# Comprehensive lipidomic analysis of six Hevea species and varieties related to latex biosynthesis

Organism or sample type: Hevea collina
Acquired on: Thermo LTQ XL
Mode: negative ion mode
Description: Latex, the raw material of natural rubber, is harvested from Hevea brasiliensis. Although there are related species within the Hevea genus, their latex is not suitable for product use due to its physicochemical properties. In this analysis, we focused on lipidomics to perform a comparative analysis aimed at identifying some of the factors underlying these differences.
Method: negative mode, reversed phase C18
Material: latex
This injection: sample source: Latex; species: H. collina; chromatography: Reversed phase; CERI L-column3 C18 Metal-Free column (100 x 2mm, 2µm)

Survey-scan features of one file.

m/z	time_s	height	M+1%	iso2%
486.3	583	3.8e3	-	-
880.4	590	2.1e3	-	-
295.0	590	2.0e3	-	-
233.2	595	7.3e3	-	-
659.1	600	2.9e3	-	-
641.1	607	1.2e4	-	-
1146.0	607	3.0e3	-	-
544.1	611	2.3e3	-	-
517.1	615	3.5e3	-	-
501.1	620	1.3e4	-	-
485.3	623	6.7e3	-	-
1129.3	623	6.6e3	-	-
543.1	631	5.8e3	-	-
575.1	634	2.4e3	-	-
486.3	639	2.8e3	-	-
238.3	640	1.4e3	-	-
577.2	641	4.1e3	-	-
713.2	644	6.6e3	-	-
517.1	646	2.7e3	-	-
729.2	650	3.8e3	-	-
250.2	650	3.2e3	-	-
757.2	663	3.2e3	-	-
685.2	663	2.2e3	-	-
655.4	663	2.9e3	-	-
543.1	664	6.3e3	-	-
1146.0	666	3.2e3	-	-
250.2	666	2.4e3	-	-
249.1	669	1.7e4	-	-
1146.0	669	2.3e3	-	-
577.2	674	3.5e3	-	-
210.9	674	2.1e3	-	-
485.3	680	7.2e3	-	-
1129.3	682	7.8e3	-	-
569.2	682	3.9e3	-	-
994.9	683	3.1e3	-	-
519.2	683	3.0e3	-	-
249.1	684	1.6e4	13	-
233.2	684	6.8e3	-	-
548.9	684	1.6e3	-	-
517.1	689	2.5e3	-	-
208.5	689	1.3e3	-	-
250.2	694	3.1e3	-	-
485.3	697	5.0e3	-	-
477.3	700	2.5e3	-	-
712.2	700	2.0e3	-	-
577.2	706	3.2e3	-	-
503.1	714	2.7e3	-	-
1044.9	716	2.9e3	-	-
210.9	716	1.9e3	-	-
594.2	718	4.3e3	-	-
727.4	722	3.3e3	-	-
641.1	723	9.6e3	-	-
714.2	725	9.5e3	-	-
577.2	727	2.3e3	-	-
1262.7	727	2.0e3	-	-
770.5	730	1.2e4	39	-
715.2	733	2.7e3	-	-
757.2	738	3.2e3	-	-
729.4	742	2.4e4	43	-
249.1	742	1.5e4	-	-
461.3	746	3.1e3	-	-
1190.6	759	1.8e3	-	-
250.1	761	2.5e3	-	-
685.2	769	4.0e3	-	-
210.9	769	1.7e3	-	-
485.3	772	4.0e3	-	-
503.1	773	2.6e3	-	-
655.4	773	2.4e3	-	-
233.2	776	7.5e3	-	-
477.2	776	2.4e3	-	-
880.4	787	2.2e3	-	-
477.2	789	3.7e3	-	-
1106.1	790	3.5e3	-	-
669.5	793	9.8e3	35	-
517.1	796	2.4e3	-	-
425.1	800	3.6e3	-	-
1262.7	802	2.7e3	-	-
250.1	806	2.4e3	-	-
638.1	808	2.6e3	-	-
660.4	810	4.5e3	-	-
713.2	810	2.4e4	-	-
461.3	810	3.2e3	-	-
503.1	810	2.1e3	-	-
881.2	810	2.1e3	-	-
249.1	813	1.8e4	-	-
486.3	824	1.6e3	-	-
729.2	826	3.4e3	-	-
642.1	826	2.7e3	-	-
517.1	827	2.4e3	-	-
653.5	829	2.6e3	-	-
544.0	829	2.2e3	-	-
250.2	831	2.4e3	-	-
686.2	831	1.8e3	-	-
477.2	833	3.2e3	-	-
880.4	833	1.9e3	-	-
824.5	835	6.5e3	-	-
443.2	843	9.4e3	-	-
660.4	844	1.2e4	49	-
485.3	849	4.9e3	-	-
715.2	849	4.2e3	-	-
